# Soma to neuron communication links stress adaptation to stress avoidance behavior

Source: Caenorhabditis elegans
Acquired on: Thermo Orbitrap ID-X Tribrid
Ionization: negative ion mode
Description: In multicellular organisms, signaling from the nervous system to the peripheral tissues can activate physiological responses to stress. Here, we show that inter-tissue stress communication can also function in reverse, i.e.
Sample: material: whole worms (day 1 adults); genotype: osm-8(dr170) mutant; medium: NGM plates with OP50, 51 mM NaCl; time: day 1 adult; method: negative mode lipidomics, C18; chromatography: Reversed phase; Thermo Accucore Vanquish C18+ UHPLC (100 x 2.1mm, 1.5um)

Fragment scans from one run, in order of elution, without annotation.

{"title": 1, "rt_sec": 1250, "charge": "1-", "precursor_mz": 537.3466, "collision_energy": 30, "peakList": [[477.3237, 65], [370.7985, 34], [295.5908, 30], [82.7833, 32], [59.0138, 100]]}

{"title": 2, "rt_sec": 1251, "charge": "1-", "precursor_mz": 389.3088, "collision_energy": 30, "peakList": [[59.0139, 100]]}

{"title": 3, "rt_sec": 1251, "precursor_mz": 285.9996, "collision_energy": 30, "peakList": [[225.9789, 14], [201.9783, 11], [100.9542, 10], [59.0139, 100]]}

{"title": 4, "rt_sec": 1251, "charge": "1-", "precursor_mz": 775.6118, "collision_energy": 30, "peakList": [[716.5928, 23], [715.5931, 100], [613.7404, 6], [422.7333, 6], [296.0955, 6], [188.8188, 6], [97.8743, 6]]}

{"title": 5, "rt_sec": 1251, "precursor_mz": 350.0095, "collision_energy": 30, "peakList": [[264.8350, 12], [121.0295, 100], [61.9884, 13], [59.0138, 27]]}

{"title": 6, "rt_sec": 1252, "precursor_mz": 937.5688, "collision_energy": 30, "peakList": [[381.0747, 82], [355.7278, 86], [159.7131, 100], [138.3289, 82]]}

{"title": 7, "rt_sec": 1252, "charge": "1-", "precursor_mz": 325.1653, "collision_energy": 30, "peakList": [[325.1616, 100], [243.1234, 59], [197.0767, 56]]}

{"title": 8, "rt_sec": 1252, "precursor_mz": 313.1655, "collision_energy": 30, "peakList": [[313.1662, 9], [215.9473, 7], [139.1766, 7], [124.9188, 8], [106.8510, 7], [91.0219, 100], [87.0101, 8], [59.0139, 16], [58.9735, 7]]}

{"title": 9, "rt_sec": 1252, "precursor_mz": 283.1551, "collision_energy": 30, "peakList": [[283.2642, 100]]}

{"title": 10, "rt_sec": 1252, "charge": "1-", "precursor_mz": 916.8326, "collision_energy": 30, "peakList": [[882.3088, 9], [748.5272, 9], [707.6585, 8], [653.4412, 9], [622.6763, 8], [586.6239, 8], [578.3969, 9], [268.2359, 8], [267.2654, 8], [267.2323, 100], [142.1180, 8], [137.9369, 8], [100.8498, 7]]}

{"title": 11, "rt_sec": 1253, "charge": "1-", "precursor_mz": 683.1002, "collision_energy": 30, "peakList": [[365.2574, 100], [354.7909, 85], [211.8542, 71], [177.0310, 78]]}

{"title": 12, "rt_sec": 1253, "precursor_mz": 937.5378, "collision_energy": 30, "peakList": [[510.8731, 87], [455.7295, 92], [341.0176, 83], [272.1340, 95], [110.1379, 100]]}

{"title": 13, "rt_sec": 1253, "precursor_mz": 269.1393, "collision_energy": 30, "peakList": [[261.2433, 77], [143.0714, 100], [59.0140, 72]]}

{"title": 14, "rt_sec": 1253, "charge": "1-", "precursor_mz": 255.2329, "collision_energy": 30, "peakList": [[255.2327, 100], [173.0458, 1]]}

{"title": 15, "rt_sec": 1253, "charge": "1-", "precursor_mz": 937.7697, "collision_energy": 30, "peakList": [[520.4212, 91], [473.4749, 90], [361.4745, 89], [284.2296, 100], [237.3308, 100], [116.6259, 96]]}

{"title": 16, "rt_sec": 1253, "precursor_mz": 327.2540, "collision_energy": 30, "peakList": [[327.2566, 100], [298.6836, 41], [113.0254, 43], [59.0137, 68], [57.9541, 45]]}

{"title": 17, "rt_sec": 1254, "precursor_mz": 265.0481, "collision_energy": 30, "peakList": [[139.8732, 30], [121.0298, 100], [95.0105, 27], [85.9640, 24]]}

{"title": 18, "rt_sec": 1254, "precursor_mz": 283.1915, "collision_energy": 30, "peakList": [[283.3468, 1], [283.2642, 100], [283.1987, 1]]}

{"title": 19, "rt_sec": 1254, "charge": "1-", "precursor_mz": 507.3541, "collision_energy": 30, "peakList": [[261.9898, 31], [212.8728, 31], [166.9977, 33], [59.0140, 100]]}

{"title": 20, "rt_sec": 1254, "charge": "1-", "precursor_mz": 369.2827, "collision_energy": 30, "peakList": [[369.2820, 100], [287.0306, 14], [128.0956, 15], [104.0085, 16], [59.0344, 14], [59.0139, 41]]}

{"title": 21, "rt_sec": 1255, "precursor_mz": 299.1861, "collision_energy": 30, "peakList": [[295.3351, 31], [285.0620, 26], [217.0036, 98], [171.1286, 26], [164.0176, 26], [107.9249, 26], [59.0138, 100]]}

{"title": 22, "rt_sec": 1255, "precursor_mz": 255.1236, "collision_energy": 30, "peakList": [[173.0465, 100]]}

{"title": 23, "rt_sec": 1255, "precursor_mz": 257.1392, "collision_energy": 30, "peakList": [[257.1411, 100], [129.0591, 26], [59.0142, 28]]}

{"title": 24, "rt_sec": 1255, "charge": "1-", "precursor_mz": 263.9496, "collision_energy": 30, "peakList": [[154.6088, 87], [86.3782, 83], [72.9362, 83], [68.3270, 100], [57.5181, 91], [54.8468, 78], [52.6894, 90]]}

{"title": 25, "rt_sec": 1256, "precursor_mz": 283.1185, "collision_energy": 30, "peakList": [[201.0248, 100]]}

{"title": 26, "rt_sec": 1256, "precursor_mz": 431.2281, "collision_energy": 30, "peakList": [[304.2299, 59], [219.0670, 58], [59.0138, 100], [55.9466, 58]]}

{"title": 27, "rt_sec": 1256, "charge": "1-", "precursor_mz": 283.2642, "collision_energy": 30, "peakList": [[283.3464, 1], [283.3291, 1], [283.2642, 100], [283.1982, 1]]}

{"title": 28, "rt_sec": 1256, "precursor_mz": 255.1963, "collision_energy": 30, "peakList": [[255.1999, 100], [173.0453, 24]]}

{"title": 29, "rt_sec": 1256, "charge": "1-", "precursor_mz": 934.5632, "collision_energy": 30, "peakList": [[472.8168, 93], [434.1082, 91], [375.9656, 100], [302.0182, 100], [293.3633, 87], [236.2169, 81], [128.8396, 93]]}

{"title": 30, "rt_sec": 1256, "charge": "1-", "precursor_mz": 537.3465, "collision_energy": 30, "peakList": [[477.3279, 97], [412.9206, 32], [353.7558, 28], [302.8072, 30], [59.0137, 100]]}

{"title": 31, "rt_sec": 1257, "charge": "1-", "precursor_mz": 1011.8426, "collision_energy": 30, "peakList": [[745.7630, 10], [501.9727, 9], [283.2643, 100], [274.1208, 9], [255.2339, 46], [222.8894, 10], [134.9073, 8]]}

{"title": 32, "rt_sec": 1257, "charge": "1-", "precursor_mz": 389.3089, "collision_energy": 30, "peakList": [[59.0139, 100]]}

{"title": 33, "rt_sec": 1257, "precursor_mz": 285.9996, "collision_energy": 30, "peakList": [[225.9789, 18], [201.9801, 13], [115.0908, 11], [59.0139, 100]]}

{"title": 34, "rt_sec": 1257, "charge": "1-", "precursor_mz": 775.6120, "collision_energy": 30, "peakList": [[716.5983, 44], [715.5938, 100], [618.4392, 12], [89.8803, 11]]}

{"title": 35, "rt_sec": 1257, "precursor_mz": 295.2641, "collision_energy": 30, "peakList": [[295.2622, 100], [108.8568, 17], [59.0398, 16]]}

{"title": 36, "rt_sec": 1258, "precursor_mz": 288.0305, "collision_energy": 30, "peakList": [[228.9807, 4], [227.9731, 16], [203.9731, 14], [59.0139, 100]]}

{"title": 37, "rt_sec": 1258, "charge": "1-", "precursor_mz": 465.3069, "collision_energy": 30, "peakList": [[459.2443, 7], [405.2843, 37], [239.2986, 7], [203.2142, 7], [146.0191, 8], [141.9735, 8], [59.0138, 100], [51.9355, 8], [51.9324, 7]]}

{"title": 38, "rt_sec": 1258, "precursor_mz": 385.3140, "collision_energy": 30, "peakList": [[385.3118, 49], [369.2844, 100], [200.0673, 45], [59.0139, 58]]}

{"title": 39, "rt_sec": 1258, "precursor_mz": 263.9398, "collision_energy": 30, "peakList": [[171.6427, 82], [170.6877, 83], [160.7999, 86], [113.8185, 79], [105.0820, 87], [71.7515, 91], [64.5744, 100]]}

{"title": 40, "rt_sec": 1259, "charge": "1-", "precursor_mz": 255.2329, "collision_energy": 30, "peakList": [[255.2328, 100], [173.0449, 1]]}

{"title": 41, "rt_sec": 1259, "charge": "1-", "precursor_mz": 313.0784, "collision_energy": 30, "peakList": [[146.0713, 8], [91.0219, 100], [62.0788, 8], [59.0139, 19]]}

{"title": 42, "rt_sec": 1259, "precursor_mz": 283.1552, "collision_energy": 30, "peakList": [[283.3472, 1], [283.2643, 100], [283.1986, 1], [283.1580, 1]]}

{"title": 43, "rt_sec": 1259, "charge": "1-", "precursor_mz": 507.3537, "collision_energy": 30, "peakList": [[300.5753, 28], [241.3821, 27], [199.2980, 30], [191.8165, 28], [107.0222, 29], [59.0139, 100]]}

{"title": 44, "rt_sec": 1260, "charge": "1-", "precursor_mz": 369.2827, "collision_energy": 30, "peakList": [[369.2839, 100], [335.2275, 16], [187.0536, 16], [69.8989, 15], [59.0139, 46]]}

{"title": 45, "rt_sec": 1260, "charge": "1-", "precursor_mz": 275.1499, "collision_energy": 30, "peakList": [[275.1517, 55], [185.3885, 35], [139.0640, 35], [59.0139, 100], [52.5160, 32], [50.4810, 31]]}

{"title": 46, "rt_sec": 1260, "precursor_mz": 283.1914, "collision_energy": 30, "peakList": [[283.2641, 100]]}

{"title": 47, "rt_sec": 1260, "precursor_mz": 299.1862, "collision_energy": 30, "peakList": [[217.0038, 100], [59.0139, 95]]}

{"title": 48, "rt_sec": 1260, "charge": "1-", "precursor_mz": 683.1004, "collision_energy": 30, "peakList": [[293.1875, 100], [197.8529, 89], [102.9810, 98], [89.3892, 82]]}

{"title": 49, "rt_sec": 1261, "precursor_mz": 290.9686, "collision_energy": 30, "peakList": [[152.4282, 9], [127.0013, 11], [61.9882, 100], [59.0138, 30]]}

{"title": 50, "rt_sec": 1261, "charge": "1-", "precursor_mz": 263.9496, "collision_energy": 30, "peakList": [[238.4381, 81], [101.6960, 82], [98.3754, 99], [97.2971, 90], [68.3726, 76], [66.2664, 77], [64.0696, 78], [64.0653, 83], [59.0135, 100]]}

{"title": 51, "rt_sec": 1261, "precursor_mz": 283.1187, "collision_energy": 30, "peakList": [[283.2641, 100], [283.1567, 1], [282.2523, 1]]}

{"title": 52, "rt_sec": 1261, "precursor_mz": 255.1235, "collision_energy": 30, "peakList": [[173.0455, 100]]}

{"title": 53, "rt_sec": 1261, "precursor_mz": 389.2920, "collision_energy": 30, "peakList": [[59.0138, 100]]}

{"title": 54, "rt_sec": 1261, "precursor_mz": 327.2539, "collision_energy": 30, "peakList": [[327.2584, 85], [238.8411, 84], [215.2531, 79], [163.8542, 78], [127.0755, 69], [59.0138, 100]]}

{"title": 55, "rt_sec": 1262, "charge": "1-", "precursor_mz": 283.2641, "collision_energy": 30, "peakList": [[283.3466, 1], [283.2642, 100], [283.1989, 1]]}

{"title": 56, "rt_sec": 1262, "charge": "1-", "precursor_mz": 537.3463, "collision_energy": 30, "peakList": [[477.3235, 91], [202.8571, 37], [90.0628, 40], [59.0140, 100]]}

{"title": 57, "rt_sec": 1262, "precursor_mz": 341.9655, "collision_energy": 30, "peakList": [[320.1271, 13], [130.0997, 12], [112.9855, 100]]}

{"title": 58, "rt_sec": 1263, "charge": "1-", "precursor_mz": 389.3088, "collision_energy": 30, "peakList": [[59.0139, 100]]}

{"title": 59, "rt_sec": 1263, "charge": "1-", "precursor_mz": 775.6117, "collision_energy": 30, "peakList": [[715.5936, 100], [465.0881, 19], [288.7151, 22], [187.4063, 20], [164.4989, 22], [124.5478, 24]]}

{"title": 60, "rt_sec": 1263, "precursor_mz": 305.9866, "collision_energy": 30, "peakList": [[272.7965, 34], [182.6603, 38], [124.5087, 42], [62.4273, 38], [59.7618, 34], [59.0137, 100], [56.5793, 33]]}

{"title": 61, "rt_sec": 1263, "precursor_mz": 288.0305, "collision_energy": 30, "peakList": [[228.9807, 4], [227.9732, 17], [203.9731, 14], [59.0139, 100]]}

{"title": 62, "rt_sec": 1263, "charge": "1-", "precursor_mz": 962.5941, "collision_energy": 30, "peakList": [[710.9126, 96], [403.9235, 98], [142.9945, 100], [101.3501, 98], [101.3403, 100]]}

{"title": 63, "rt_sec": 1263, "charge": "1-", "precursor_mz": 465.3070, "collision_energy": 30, "peakList": [[405.2837, 35], [349.7634, 8], [148.0118, 7], [59.9136, 8], [59.0138, 100], [58.9689, 8]]}

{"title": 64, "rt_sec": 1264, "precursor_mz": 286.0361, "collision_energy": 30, "peakList": [[225.9769, 13], [201.9797, 12], [123.0097, 8], [59.0138, 100]]}

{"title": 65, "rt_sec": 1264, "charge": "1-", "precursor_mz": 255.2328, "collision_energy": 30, "peakList": [[255.2327, 100], [173.0452, 1]]}

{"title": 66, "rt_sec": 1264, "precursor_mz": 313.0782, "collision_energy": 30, "peakList": [[307.3363, 11], [100.9982, 11], [91.0219, 100], [59.0139, 16]]}

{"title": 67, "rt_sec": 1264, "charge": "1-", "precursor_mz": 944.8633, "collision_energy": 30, "peakList": [[405.6655, 17], [295.2633, 100], [267.2323, 47], [235.1789, 17], [171.1408, 18]]}

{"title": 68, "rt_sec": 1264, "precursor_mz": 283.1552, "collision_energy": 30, "peakList": [[283.2643, 100]]}

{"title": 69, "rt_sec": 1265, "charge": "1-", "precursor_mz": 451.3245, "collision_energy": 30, "peakList": [[247.4134, 17], [237.9261, 16], [121.0292, 100], [83.5643, 18]]}

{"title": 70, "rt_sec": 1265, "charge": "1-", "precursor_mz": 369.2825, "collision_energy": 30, "peakList": [[369.2843, 100], [345.1315, 15], [110.0923, 20], [87.1048, 17], [80.9900, 16], [59.0138, 35]]}

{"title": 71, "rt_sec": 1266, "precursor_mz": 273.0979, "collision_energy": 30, "peakList": [[273.0998, 78], [213.0785, 49], [94.9447, 48], [59.0140, 100]]}

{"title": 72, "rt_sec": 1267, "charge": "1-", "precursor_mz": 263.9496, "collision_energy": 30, "peakList": [[191.4754, 100], [78.3024, 92]]}

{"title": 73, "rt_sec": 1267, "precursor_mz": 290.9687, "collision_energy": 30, "peakList": [[221.0742, 6], [159.0048, 8], [121.0296, 9], [61.9882, 100], [59.0139, 19]]}

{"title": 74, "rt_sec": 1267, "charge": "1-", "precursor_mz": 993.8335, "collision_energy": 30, "peakList": [[939.4320, 100], [357.8154, 91], [201.0680, 87], [119.0548, 85]]}
